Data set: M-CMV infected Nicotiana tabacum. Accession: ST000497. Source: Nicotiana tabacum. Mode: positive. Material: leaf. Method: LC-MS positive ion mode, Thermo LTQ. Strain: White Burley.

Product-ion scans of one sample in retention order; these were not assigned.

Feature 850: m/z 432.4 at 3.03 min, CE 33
Large (over 25%): [234.1 252.0 270.2 415.4]
Medium (5 to 25%): [216.2 269.3 414.5]
Small (up to 5%): [198.0]

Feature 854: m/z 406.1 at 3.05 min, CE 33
Large (over 25%): [209.2 227.2 374.3]
Medium (5 to 25%): [375.3]
Small (up to 5%): [151.2 245.2 389.1]

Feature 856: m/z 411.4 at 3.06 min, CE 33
Large (over 25%): [201.0 202.9 249.2 327.3 355.3 393.3]
Medium (5 to 25%): [231.1 351.3 356.5 394.4]

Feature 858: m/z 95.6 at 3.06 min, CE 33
Large (over 25%): [94.8 95.9]

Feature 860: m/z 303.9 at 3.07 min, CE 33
Large (over 25%): [286.9]
Medium (5 to 25%): [199.1 285.3 286.2]
Small (up to 5%): [271.1 272.0 275.9]

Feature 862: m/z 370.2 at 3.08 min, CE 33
Large (over 25%): [335.2 352.9]
Medium (5 to 25%): [177.1 352.2]
Small (up to 5%): [159.2 327.5]

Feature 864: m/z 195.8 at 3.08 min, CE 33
Large (over 25%): [163.8]
Medium (5 to 25%): [181.9]
Small (up to 5%): [177.1 178.0]

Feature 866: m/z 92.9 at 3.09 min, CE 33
Large (over 25%): [60.9 92.9]
Small (up to 5%): [73.8 74.8]

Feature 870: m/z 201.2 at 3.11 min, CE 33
Large (over 25%): [184.1]
Small (up to 5%): [185.2]

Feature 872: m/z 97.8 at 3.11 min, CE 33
Large (over 25%): [98.0]
Small (up to 5%): [70.0]

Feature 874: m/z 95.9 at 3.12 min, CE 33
Large (over 25%): [94.9 95.9]

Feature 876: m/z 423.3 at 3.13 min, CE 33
Large (over 25%): [261.1]
Medium (5 to 25%): [262.1]

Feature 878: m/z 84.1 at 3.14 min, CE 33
Large (over 25%): [83.9]

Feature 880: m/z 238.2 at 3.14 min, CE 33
Large (over 25%): [95.9 109.9 220.1]
Medium (5 to 25%): [192.1 206.3 221.2]
Small (up to 5%): [108.1 202.3]

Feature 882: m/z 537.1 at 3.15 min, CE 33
Large (over 25%): [343.3 375.2 519.2]
Medium (5 to 25%): [357.2]
Small (up to 5%): [301.2 505.2]

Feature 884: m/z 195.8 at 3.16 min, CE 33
Large (over 25%): [163.9]
Medium (5 to 25%): [163.1]
Small (up to 5%): [177.0 178.0 181.8]

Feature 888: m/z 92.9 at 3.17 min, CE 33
Large (over 25%): [92.9]
Medium (5 to 25%): [60.9]
Small (up to 5%): [57.9 62.1]

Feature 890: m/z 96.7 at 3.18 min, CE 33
Large (over 25%): [95.9 96.9]

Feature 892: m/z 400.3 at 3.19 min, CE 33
Large (over 25%): [251.0 258.9 294.9]
Medium (5 to 25%): [145.1 162.9 216.9 238.3 277.1 383.0]
Small (up to 5%): [346.7]

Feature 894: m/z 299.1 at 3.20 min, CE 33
Large (over 25%): [104.9 167.0 168.1]
Medium (5 to 25%): [180.1 185.0 194.0 266.1 271.4 281.2 282.3]

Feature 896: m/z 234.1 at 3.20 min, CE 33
Large (over 25%): [217.1]

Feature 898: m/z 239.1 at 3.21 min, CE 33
Large (over 25%): [104.9 192.3 206.1 207.0 211.1 220.3 221.1]
Medium (5 to 25%): [194.2 216.2 225.2]

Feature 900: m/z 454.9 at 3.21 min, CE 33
Large (over 25%): [239.0]

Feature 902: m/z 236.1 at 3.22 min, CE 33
Large (over 25%): [218.1]
Medium (5 to 25%): [219.1]

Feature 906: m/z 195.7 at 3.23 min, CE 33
Large (over 25%): [163.1 164.0]
Medium (5 to 25%): [177.1 178.1 179.1]
Small (up to 5%): [132.9 134.2 149.0 167.1 181.8]

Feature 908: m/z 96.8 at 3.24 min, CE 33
Large (over 25%): [96.9]
Small (up to 5%): [69.0]

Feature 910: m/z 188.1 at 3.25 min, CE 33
Large (over 25%): [170.1]

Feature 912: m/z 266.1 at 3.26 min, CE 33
Large (over 25%): [231.1]

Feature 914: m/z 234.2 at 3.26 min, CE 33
Large (over 25%): [217.2]

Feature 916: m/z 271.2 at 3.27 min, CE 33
Large (over 25%): [126.9 167.0 181.0 209.0 225.1 227.1]
Medium (5 to 25%): [148.9 210.1 252.4 253.2]

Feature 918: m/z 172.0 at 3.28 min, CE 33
Large (over 25%): [155.0]
Medium (5 to 25%): [154.1]
Small (up to 5%): [89.0 153.0]

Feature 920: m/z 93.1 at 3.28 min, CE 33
Large (over 25%): [93.0]
Medium (5 to 25%): [60.8]
Small (up to 5%): [74.9]

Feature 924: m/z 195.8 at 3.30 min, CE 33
Large (over 25%): [163.9]
Medium (5 to 25%): [163.1]
Small (up to 5%): [177.1 178.1 181.9]

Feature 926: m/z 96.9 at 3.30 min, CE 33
Large (over 25%): [95.9 96.9]

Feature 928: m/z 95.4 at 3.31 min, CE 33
Large (over 25%): [94.9 95.8]
Medium (5 to 25%): [93.9]

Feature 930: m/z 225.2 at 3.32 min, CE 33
Large (over 25%): [123.0 207.1]
Small (up to 5%): [164.9]

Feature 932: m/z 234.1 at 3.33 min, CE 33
Large (over 25%): [217.0]

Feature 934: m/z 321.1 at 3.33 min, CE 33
Large (over 25%): [182.0]
Medium (5 to 25%): [302.9]

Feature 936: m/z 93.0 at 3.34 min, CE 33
Large (over 25%): [93.0]
Medium (5 to 25%): [60.9]
Small (up to 5%): [75.0]

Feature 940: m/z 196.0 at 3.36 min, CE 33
Large (over 25%): [164.0]
Medium (5 to 25%): [163.2]
Small (up to 5%): [177.1 181.6]

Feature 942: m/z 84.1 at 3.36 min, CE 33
Large (over 25%): [83.9]
Small (up to 5%): [82.8]

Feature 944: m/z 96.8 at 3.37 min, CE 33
Large (over 25%): [95.9 96.9]

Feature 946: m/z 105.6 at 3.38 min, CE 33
Large (over 25%): [105.8]
Small (up to 5%): [59.9 73.0 76.9 87.0 87.9 88.9]

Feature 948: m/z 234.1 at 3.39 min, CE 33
Large (over 25%): [217.2]

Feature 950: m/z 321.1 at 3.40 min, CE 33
Large (over 25%): [182.1]
Medium (5 to 25%): [303.0]
Small (up to 5%): [164.0]

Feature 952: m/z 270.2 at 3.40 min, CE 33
Large (over 25%): [83.9 252.0]
Medium (5 to 25%): [224.0]

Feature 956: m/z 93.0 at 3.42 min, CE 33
Large (over 25%): [93.1]
Medium (5 to 25%): [60.8]
Small (up to 5%): [64.0 74.0 75.0]

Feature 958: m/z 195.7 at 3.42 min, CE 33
Large (over 25%): [163.8]
Medium (5 to 25%): [162.9 177.1]
Small (up to 5%): [178.1 181.9]

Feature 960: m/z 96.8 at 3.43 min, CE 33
Large (over 25%): [95.8 96.9]

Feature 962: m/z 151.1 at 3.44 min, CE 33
Large (over 25%): [123.0]
Medium (5 to 25%): [124.0 151.0]

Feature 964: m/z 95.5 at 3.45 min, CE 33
Large (over 25%): [94.9 95.9]

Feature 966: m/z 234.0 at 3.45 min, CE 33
Large (over 25%): [217.0]
Medium (5 to 25%): [151.1]

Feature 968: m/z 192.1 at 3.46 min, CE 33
Large (over 25%): [175.0]

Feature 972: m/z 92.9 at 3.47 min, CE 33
Large (over 25%): [92.8]
Medium (5 to 25%): [60.8]
Small (up to 5%): [74.0]

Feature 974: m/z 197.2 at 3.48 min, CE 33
Large (over 25%): [134.9 163.9 179.0]
Medium (5 to 25%): [161.1 165.0]
Small (up to 5%): [178.1 181.7]

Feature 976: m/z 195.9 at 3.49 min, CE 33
Large (over 25%): [163.9]
Medium (5 to 25%): [163.0]
Small (up to 5%): [181.6]

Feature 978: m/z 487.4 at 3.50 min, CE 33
Large (over 25%): [325.3]
Medium (5 to 25%): [203.0 251.2 259.1 307.2 326.4]
Small (up to 5%): [469.4]

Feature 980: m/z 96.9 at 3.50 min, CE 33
Large (over 25%): [96.9]
Small (up to 5%): [68.9]

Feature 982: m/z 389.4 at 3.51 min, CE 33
Large (over 25%): [313.3 314.3 325.3 326.2 371.3 372.3]
Medium (5 to 25%): [312.5 343.3 344.4]
Small (up to 5%): [324.4]

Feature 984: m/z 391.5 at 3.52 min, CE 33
Large (over 25%): [313.2 314.2 326.3 372.4 373.4]
Medium (5 to 25%): [315.3 325.3 327.4 344.4]
Small (up to 5%): [149.0]

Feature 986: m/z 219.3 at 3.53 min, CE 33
Large (over 25%): [200.3]
Medium (5 to 25%): [69.9 87.9 101.9 105.9 174.0 201.2]

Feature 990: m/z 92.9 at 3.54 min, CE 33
Large (over 25%): [92.8]
Medium (5 to 25%): [60.9]
Small (up to 5%): [65.0 75.1]

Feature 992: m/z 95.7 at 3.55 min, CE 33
Large (over 25%): [94.9 95.8]

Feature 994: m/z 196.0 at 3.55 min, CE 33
Large (over 25%): [163.9]
Medium (5 to 25%): [181.6]

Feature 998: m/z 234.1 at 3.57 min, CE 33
Large (over 25%): [217.1]

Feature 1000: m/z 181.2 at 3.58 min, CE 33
Large (over 25%): [133.0 134.1 135.0]
Small (up to 5%): [135.9 162.0]

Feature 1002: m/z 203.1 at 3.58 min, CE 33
Large (over 25%): [159.0 185.1]
Medium (5 to 25%): [160.2 171.2 184.1]
Small (up to 5%): [203.2]

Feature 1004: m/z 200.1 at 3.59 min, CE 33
Large (over 25%): [182.0]
Medium (5 to 25%): [181.3 183.0]

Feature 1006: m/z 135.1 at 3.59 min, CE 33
Large (over 25%): [135.0]
Small (up to 5%): [88.9]

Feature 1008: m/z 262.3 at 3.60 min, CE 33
Large (over 25%): [200.2]
Medium (5 to 25%): [201.2 244.3]

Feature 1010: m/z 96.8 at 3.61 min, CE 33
Large (over 25%): [95.9 97.0]

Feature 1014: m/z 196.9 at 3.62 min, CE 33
Large (over 25%): [163.1 164.1 178.1 179.1]
Medium (5 to 25%): [135.1 151.1 165.2 180.1]
Small (up to 5%): [150.1 161.0]

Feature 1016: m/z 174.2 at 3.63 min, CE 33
Large (over 25%): [156.0 174.2]
Medium (5 to 25%): [61.9 70.9 157.1]
Small (up to 5%): [56.8 57.9]

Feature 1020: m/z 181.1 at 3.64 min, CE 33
Large (over 25%): [133.0 134.0]
Medium (5 to 25%): [132.0 135.0 162.9]
Small (up to 5%): [162.0]

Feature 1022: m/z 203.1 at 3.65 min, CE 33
Large (over 25%): [184.1 185.0]
Medium (5 to 25%): [156.0 159.2 166.9 168.1 170.8 186.0]
Small (up to 5%): [169.8 175.1]

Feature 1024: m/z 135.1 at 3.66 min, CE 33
Large (over 25%): [135.1]
Medium (5 to 25%): [89.0]

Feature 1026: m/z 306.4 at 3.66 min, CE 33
Large (over 25%): [244.2]
Medium (5 to 25%): [245.2]

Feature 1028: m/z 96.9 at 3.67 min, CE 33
Large (over 25%): [95.8 96.9]

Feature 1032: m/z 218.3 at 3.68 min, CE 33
Large (over 25%): [156.1]
Medium (5 to 25%): [157.1]

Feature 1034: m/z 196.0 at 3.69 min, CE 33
Large (over 25%): [163.9]
Medium (5 to 25%): [162.9]
Small (up to 5%): [177.0 178.1 181.9]

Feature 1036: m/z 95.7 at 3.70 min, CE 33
Large (over 25%): [95.0 96.0]

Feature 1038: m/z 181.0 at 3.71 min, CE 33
Large (over 25%): [133.0 134.0]
Medium (5 to 25%): [131.9 135.0 162.2 163.0]
Small (up to 5%): [149.0]

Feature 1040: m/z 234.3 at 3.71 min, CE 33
Large (over 25%): [186.1 217.2]
Medium (5 to 25%): [122.1 187.1 216.5]
Small (up to 5%): [73.8 118.0]

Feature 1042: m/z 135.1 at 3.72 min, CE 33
Large (over 25%): [89.0 135.0]

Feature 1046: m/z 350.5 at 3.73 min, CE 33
Large (over 25%): [244.2 288.3]
Medium (5 to 25%): [245.2 289.4]

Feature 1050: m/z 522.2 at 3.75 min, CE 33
Large (over 25%): [329.3 503.6 504.5]
Medium (5 to 25%): [192.1 328.3 330.2 331.3 505.5]
Small (up to 5%): [227.3 502.8]

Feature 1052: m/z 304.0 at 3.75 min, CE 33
Large (over 25%): [200.1 286.3 287.0]
Medium (5 to 25%): [172.1 199.0 218.2 285.4]

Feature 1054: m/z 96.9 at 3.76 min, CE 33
Large (over 25%): [95.9 96.9]

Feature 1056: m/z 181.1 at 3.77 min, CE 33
Large (over 25%): [133.0 134.0]
Medium (5 to 25%): [132.1 135.1 163.0]
Small (up to 5%): [149.0 162.0]

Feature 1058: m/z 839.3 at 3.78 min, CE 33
Large (over 25%): [659.3 821.3]
Medium (5 to 25%): [627.4 788.6 789.4 802.6 820.7]
Small (up to 5%): [677.6 819.9]

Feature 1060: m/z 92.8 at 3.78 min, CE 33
Large (over 25%): [92.9]
Medium (5 to 25%): [60.8]
Small (up to 5%): [74.2]

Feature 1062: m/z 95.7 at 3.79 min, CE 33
Large (over 25%): [95.8]
Small (up to 5%): [63.0]

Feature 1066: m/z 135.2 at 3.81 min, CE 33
Large (over 25%): [88.9 135.0]
Medium (5 to 25%): [107.0]

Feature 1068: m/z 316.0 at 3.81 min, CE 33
Large (over 25%): [299.0]
Small (up to 5%): [271.2]

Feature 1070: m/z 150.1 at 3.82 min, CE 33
Large (over 25%): [150.1]
Medium (5 to 25%): [123.0 130.8 132.0]
Small (up to 5%): [122.0 129.9 133.0 148.1]

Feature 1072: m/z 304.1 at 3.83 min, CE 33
Large (over 25%): [166.2 286.8]
Medium (5 to 25%): [199.0 271.0 285.3]
Small (up to 5%): [191.2 288.9]

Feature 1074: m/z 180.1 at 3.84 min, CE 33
Large (over 25%): [163.1]
Medium (5 to 25%): [132.0 133.0 134.0]

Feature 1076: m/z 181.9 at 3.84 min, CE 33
Large (over 25%): [133.0 134.0 135.0]
Medium (5 to 25%): [149.0 150.0 163.0 163.9]
Small (up to 5%): [136.0 162.0]

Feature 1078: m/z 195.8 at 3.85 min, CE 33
Large (over 25%): [163.9]
Medium (5 to 25%): [163.1 177.1 178.1 181.8]
Small (up to 5%): [149.9 167.1 179.1]

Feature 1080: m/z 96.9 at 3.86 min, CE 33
Large (over 25%): [95.9 96.9]
